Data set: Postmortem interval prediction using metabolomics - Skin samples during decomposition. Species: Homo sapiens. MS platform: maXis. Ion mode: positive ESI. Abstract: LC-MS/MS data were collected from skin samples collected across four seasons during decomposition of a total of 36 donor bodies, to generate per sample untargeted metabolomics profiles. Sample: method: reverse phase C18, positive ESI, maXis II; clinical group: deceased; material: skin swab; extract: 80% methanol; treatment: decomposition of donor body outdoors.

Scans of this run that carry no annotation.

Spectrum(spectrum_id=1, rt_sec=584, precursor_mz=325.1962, mass=np.array([158.919,189.034,190.890,207.013,261.904,322.352,323.048,323.158,323.271,325.193]), int=np.array([0.035,0.032,0.007,0.027,0.035,0.025,0.022,0.030,0.008,1.000]))

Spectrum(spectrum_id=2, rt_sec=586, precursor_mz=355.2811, mass=np.array([133.974,216.929,265.265,335.334,353.076,353.256]), int=np.array([0.710,0.694,0.194,0.694,1.000,0.516]))

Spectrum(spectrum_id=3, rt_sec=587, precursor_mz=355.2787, mass=np.array([218.916,286.974,326.733,337.065,353.211,353.324]), int=np.array([0.186,0.475,0.288,0.949,0.576,1.000]))

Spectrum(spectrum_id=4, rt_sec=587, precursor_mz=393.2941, mass=np.array([158.959,226.963,337.090,356.093,391.184,391.232,393.297]), int=np.array([0.106,0.088,0.185,0.116,0.134,0.095,1.000]))

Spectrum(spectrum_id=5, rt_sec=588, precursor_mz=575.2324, mass=np.array([175.132,227.926,261.114,337.035,337.108,338.114,365.134,366.125,367.109,517.958]), int=np.array([0.089,0.098,0.369,0.115,0.693,0.179,1.000,0.303,0.104,0.119]))

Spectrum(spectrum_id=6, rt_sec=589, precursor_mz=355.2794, mass=np.array([90.978,211.094,217.069,218.926,223.042,226.909,237.105,285.126,353.086,355.282]), int=np.array([0.082,0.189,0.091,0.146,0.146,0.116,0.125,0.091,0.109,1.000]))

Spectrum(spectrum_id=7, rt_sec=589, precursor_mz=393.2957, mass=np.array([164.078,211.173,226.924,226.944,337.041,337.102,391.204,391.239,391.306,393.290]), int=np.array([0.315,0.257,0.216,0.360,0.176,0.698,0.239,0.351,0.270,1.000]))

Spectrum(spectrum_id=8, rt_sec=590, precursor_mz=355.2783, mass=np.array([158.966,176.072,184.884,216.930,219.160,226.949,227.014,227.119,288.150,355.281]), int=np.array([0.075,0.131,0.092,0.082,0.095,0.147,0.081,0.087,0.076,1.000]))

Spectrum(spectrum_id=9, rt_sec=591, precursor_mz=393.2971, mass=np.array([226.950,255.062,261.113,277.906,281.167,327.164,337.101,351.059,391.210,393.302]), int=np.array([0.093,0.103,0.138,0.103,0.111,0.177,0.151,0.103,0.148,1.000]))

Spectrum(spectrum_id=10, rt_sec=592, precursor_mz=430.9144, mass=np.array([90.961,90.979,130.053,158.971,160.974,216.913,226.951,362.927,365.129,412.274]), int=np.array([0.112,0.147,0.120,0.096,0.118,0.101,1.000,0.145,0.132,0.092]))

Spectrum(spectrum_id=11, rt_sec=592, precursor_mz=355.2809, mass=np.array([98.901,106.964,184.878,218.929,226.956,228.960,296.296,339.228,353.230,355.281]), int=np.array([0.091,0.076,0.074,0.099,0.096,0.074,0.101,0.073,0.094,1.000]))

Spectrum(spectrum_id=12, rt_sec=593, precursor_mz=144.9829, mass=np.array([103.954,121.967,123.964,131.963,144.981]), int=np.array([0.142,1.000,0.076,0.085,0.968]))

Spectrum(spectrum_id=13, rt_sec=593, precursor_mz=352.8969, mass=np.array([80.947,90.973,216.919,217.068,226.957,239.119,296.306,315.193,351.129,351.191]), int=np.array([0.285,0.395,0.593,0.221,0.337,0.279,0.360,0.256,0.331,1.000]))

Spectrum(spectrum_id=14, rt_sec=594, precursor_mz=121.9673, mass=np.array([103.959,121.969]), int=np.array([0.061,1.000]))

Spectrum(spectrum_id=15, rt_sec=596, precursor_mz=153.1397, mass=np.array([84.954,130.010,153.139]), int=np.array([0.086,0.094,1.000]))

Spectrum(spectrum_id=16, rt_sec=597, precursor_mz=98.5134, mass=np.array([83.993,87.010,87.035,88.006,90.948,95.013,96.010,97.003]), int=np.array([0.240,0.475,0.086,0.421,0.195,0.380,1.000,0.281]))

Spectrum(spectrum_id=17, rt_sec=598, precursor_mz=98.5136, mass=np.array([86.495,87.008,90.944,98.515]), int=np.array([0.129,0.565,0.148,1.000]))

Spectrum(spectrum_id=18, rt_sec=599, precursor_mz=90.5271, mass=np.array([78.005,87.007,88.006,88.983]), int=np.array([0.367,1.000,0.271,0.265]))

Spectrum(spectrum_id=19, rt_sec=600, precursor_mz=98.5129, mass=np.array([87.003,87.029,90.949,96.012,97.011]), int=np.array([1.000,0.204,0.208,0.183,0.276]))

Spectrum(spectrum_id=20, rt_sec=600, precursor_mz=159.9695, mass=np.array([105.034,113.967,115.968,118.964,128.961,129.968,131.977,136.949,153.952,159.967]), int=np.array([0.180,0.210,0.115,0.131,0.134,0.131,0.226,0.384,0.164,1.000]))
